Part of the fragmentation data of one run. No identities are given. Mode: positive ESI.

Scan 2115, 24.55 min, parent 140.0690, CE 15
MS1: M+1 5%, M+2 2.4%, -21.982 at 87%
m/z	relative abundance
115.6729	439
116.4923	780
117.7163	1000
124.9157	537

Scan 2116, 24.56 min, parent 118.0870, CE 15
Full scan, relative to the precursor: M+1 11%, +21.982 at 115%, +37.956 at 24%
m/z	relative abundance
118.0831	253
118.0876	1000

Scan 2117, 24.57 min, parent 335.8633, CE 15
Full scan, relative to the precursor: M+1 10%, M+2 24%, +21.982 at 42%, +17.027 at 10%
m/z	relative abundance
133.9034	274
165.8743	365
167.0140	475
167.8652	347
172.8543	384
178.9040	511
180.8759	305
186.8411	347
188.8391	345
194.8751	329
201.8876	639
203.8493	511
206.9037	1000
217.8672	712
220.9391	438
225.8591	712
233.8681	530
236.8244	511
238.8635	347
240.8809	308
255.8783	584
259.8522	475
267.8311	530
270.8495	274
289.8603	548
294.8609	274
295.1839	493
296.2090	438

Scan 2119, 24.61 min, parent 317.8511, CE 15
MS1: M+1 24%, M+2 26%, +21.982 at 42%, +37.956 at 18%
m/z	relative abundance
128.8952	319
138.9390	617
140.9822	319
143.0305	681
171.8609	447
187.8658	851
190.8744	404
197.0525	830
200.9293	340
204.8903	447
209.8709	724
209.9815	358
210.8708	596
210.8913	426
211.8748	298
212.1658	468
233.8638	638
238.8482	340
240.8210	319
254.8715	1000
258.8919	319
270.8536	447
271.7970	596
272.8763	319
278.8653	298
299.8992	489
309.9355	660

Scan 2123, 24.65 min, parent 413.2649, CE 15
m/z	relative abundance
136.0602	633
179.0840	388
191.8873	469
204.8310	449
210.9295	449
211.9708	979
232.8471	367
247.8158	714
248.8262	388
254.8562	592
256.8540	816
264.8028	837
273.8569	531
276.8453	388
277.8444	796
278.7977	490
282.2927	449
329.7563	388
345.7929	551
350.8041	469
353.7539	388
355.7913	449
357.7991	1000
363.7838	388
364.2213	449
374.8037	449
384.7616	551
413.2665	444

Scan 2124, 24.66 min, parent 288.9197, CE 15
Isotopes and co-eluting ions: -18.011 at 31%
m/z	relative abundance
110.0662	387
128.8755	387
129.8821	509
134.9039	305
140.9143	362
146.8758	305
165.1298	366
175.8781	326
180.8641	285
181.9444	794
187.8790	387
187.9301	427
188.8619	305
200.8953	672
208.8923	346
210.8701	678
210.8750	183
211.8698	794
212.8641	267
212.8705	1000
217.8650	529
227.8793	550
228.8839	611
229.8746	570
232.9077	427
241.8848	305
254.8773	407

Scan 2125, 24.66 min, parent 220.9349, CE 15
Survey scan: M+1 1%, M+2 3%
m/z	relative abundance
106.9537	132
112.9134	405
128.0629	167
129.9182	123
132.9031	1000
132.9106	136
133.9049	176
133.9138	538
134.9025	159
135.9160	148
150.9158	326
151.9214	828
153.9162	175
161.9250	432
162.9659	229
178.9089	546
180.9612	167
188.9396	194
203.2262	123
207.0340	282
219.1027	141

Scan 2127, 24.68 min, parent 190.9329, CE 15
m/z	relative abundance
104.9461	122
107.0506	1000
108.0549	156
132.9066	834
133.9149	129
135.0455	102
135.9031	102
141.1635	203
142.0321	122
150.9131	244
151.9072	102
165.0680	170

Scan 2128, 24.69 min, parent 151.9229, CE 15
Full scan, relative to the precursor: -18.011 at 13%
m/z	relative abundance
106.8959	894
123.6691	1000
136.4923	882

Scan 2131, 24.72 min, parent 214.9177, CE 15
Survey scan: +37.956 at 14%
m/z	relative abundance
112.9204	562
138.9675	559
140.9191	594
141.0078	688
145.9337	625
147.8176	594
157.9123	469
159.0945	625
169.8874	1000
190.0663	594

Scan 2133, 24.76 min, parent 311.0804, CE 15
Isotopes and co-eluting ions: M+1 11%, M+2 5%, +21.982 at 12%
m/z	relative abundance
108.0462	191
136.0636	74
156.0794	61
167.9164	85
183.8067	63
187.8319	209
189.8465	60
189.8525	82
192.8667	103
202.8859	66
209.8736	1000
210.8734	202
210.8822	147
211.8693	312
211.8827	92
227.8839	558
228.8798	87
229.8826	106
229.8951	58
233.8401	71
238.1484	122
247.8366	55
250.9003	474
260.8447	90
275.8842	58
278.8508	63
280.2012	87
308.6725	172

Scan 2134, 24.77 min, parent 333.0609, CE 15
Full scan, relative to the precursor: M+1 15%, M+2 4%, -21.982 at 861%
m/z	relative abundance
116.9480	264
118.0142	221
178.9640	198
180.9076	186
183.8389	244
186.8733	186
192.8652	279
199.8306	209
201.1339	244
201.8467	256
205.8961	279
218.1825	337
218.8926	267
230.8508	500
232.8152	221
232.9032	233
234.8366	453
240.8771	430
242.8709	709
249.0159	233
250.8315	1000
258.8936	291
267.8037	244
272.8444	221
274.8526	244
275.8717	337
289.8567	337
314.8727	233

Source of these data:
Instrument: Waters SYNAPT G2-S
